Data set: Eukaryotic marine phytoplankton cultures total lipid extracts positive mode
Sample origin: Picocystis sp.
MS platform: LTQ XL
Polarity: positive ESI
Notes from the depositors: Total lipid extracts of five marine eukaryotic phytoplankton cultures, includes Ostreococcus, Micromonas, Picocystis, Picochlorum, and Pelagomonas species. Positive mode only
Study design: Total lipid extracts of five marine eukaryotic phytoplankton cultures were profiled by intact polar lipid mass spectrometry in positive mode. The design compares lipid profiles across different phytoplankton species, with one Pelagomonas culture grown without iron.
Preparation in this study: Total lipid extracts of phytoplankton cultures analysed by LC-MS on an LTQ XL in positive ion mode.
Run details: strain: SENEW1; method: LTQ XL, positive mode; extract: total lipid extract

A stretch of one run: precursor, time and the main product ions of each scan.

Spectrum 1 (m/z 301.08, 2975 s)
strong (>30%): 170.8866 188.9757
medium (5-30%): 153.1288 172.0032 190.0289

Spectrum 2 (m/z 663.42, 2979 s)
strong (>30%): 551.2263 607.2440
medium (5-30%): 552.2906 608.3240
weak (<5%): 495.2579

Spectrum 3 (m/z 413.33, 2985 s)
strong (>30%): 301.0672
medium (5-30%): 170.9735 188.9639 302.1197 344.8826

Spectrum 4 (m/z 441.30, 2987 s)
strong (>30%): 315.1122
medium (5-30%): 258.9192 304.9821 316.1550 326.8615 372.2137 372.9281 373.9479 381.0216 382.9045 384.0142 384.9475 423.0376 424.0330

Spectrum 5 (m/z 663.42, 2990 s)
strong (>30%): 551.2602 607.2561
medium (5-30%): 552.2581 608.3201

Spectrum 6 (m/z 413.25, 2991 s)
strong (>30%): 301.0690
medium (5-30%): 171.0035 188.9241 302.1207 344.8860
weak (<5%): 352.8660

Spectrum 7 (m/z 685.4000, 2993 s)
strong (>30%): 340.9691 428.9880 430.0731
medium (5-30%): 267.0397 341.9932 343.0010 355.0078 356.1198 430.9991 444.9147 548.6235 616.9025 638.6330 666.7279

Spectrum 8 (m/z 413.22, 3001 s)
strong (>30%): 301.0707
medium (5-30%): 170.8917 188.9273 302.1497 344.6889

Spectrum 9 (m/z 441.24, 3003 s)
strong (>30%): 315.1159
medium (5-30%): 170.9133 316.1255 324.9742 355.9763 372.8458 373.7545 381.0979 383.8382 394.9643 396.0472 422.0202 423.1734 424.2068

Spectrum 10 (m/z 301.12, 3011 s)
strong (>30%): 171.0181 188.9935
medium (5-30%): 171.9325
weak (<5%): 189.9332

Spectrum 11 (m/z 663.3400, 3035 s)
strong (>30%): 551.2489 607.3767
medium (5-30%): 606.7767
weak (<5%): 495.2147

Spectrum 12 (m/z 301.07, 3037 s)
strong (>30%): 170.8858 189.0026
medium (5-30%): 171.8944 189.9341

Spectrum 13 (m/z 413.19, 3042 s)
strong (>30%): 301.0817
medium (5-30%): 170.9095 188.9103 302.1389 344.7541
weak (<5%): 352.9160

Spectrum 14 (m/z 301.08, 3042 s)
strong (>30%): 170.8983 188.9479
medium (5-30%): 189.7737
weak (<5%): 172.0438

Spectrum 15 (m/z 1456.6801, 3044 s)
strong (>30%): 1354.8137 1361.0812 1399.9005 1416.7037 1436.8331 1437.6653
medium (5-30%): 619.0675 820.1511 1049.4884 1103.2748 1252.3032 1380.9618 1423.4249 1433.6416

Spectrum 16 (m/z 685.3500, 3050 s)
strong (>30%): 341.0601 429.0443 430.0391
medium (5-30%): 267.0277 341.9802 343.0618 355.0206 430.9396 548.7314 616.6429 638.7609 661.5066 667.0114 667.9310

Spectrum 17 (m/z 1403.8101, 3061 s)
strong (>30%): 1129.4849 1148.2734 1331.6936 1341.3198 1352.0752 1366.0889 1370.2554
medium (5-30%): 774.5090 1017.5959 1066.8337 1074.4497 1278.0527 1299.8951 1316.3527

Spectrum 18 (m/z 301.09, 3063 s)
strong (>30%): 170.9764 188.9473
medium (5-30%): 171.8681
weak (<5%): 189.8963

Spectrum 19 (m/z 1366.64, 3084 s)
strong (>30%): 1206.6467 1298.5886 1308.5076 1321.0796 1330.7642 1334.4082 1336.7161 1338.1116 1347.7612 1349.1848 1350.3077
medium (5-30%): 1250.0369 1317.9902 1335.3063

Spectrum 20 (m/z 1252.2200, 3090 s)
strong (>30%): 1167.1409 1198.6414 1218.9204
medium (5-30%): 721.4891 1016.7058 1053.5984 1138.7451 1182.3976 1197.5410 1204.3169 1205.0731 1228.3804 1237.5187 1244.5088

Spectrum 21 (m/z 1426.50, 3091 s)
strong (>30%): 1367.1338 1390.4503
medium (5-30%): 959.3031 1106.5212 1220.5198 1256.3031 1291.5156 1298.9934 1369.9569 1377.5575 1391.3145 1400.6024 1406.4486 1410.6332

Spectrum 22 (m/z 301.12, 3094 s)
strong (>30%): 170.8905 189.0019
medium (5-30%): 190.0104
weak (<5%): 171.9429

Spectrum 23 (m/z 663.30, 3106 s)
strong (>30%): 551.1638 607.2411
medium (5-30%): 608.2822
weak (<5%): 495.2321 552.2385

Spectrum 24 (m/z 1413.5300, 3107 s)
strong (>30%): 1289.3035 1366.7473
medium (5-30%): 913.6699 996.5443 1040.1541 1061.7559 1082.4921 1163.5377 1217.5398 1270.4836 1348.8042 1386.3329 1393.9220 1396.1255

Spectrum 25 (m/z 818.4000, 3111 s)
strong (>30%): 786.3041 787.3470
medium (5-30%): 538.3290 682.6906 748.6321 749.6501 750.5108 771.4012 772.6324 801.3098
weak (<5%): 520.3364 680.3749 681.7120 800.4571

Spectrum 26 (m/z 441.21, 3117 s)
strong (>30%): 315.0778
medium (5-30%): 304.9371 316.1862 323.9113 324.8577 354.9494 356.8137 372.1839 372.7890 382.8025 384.1054 394.8206 422.7133 423.3437

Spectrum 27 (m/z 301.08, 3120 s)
strong (>30%): 170.9214 188.9791
medium (5-30%): 190.0388

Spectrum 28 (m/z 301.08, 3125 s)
strong (>30%): 170.9936 188.9335
medium (5-30%): 190.0588

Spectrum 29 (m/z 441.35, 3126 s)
strong (>30%): 315.0909
medium (5-30%): 170.9454 258.8404 304.8453 316.2607 322.9091 325.0612 372.7460 382.6864 383.9338 384.8432 394.9289 423.1652 424.0392

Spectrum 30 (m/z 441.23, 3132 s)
strong (>30%): 315.0808
medium (5-30%): 316.1406 322.6637 324.9869 328.1410 354.9957 371.9548 372.7169 380.9321 382.8793 384.0396 394.9316 423.2341 424.2298
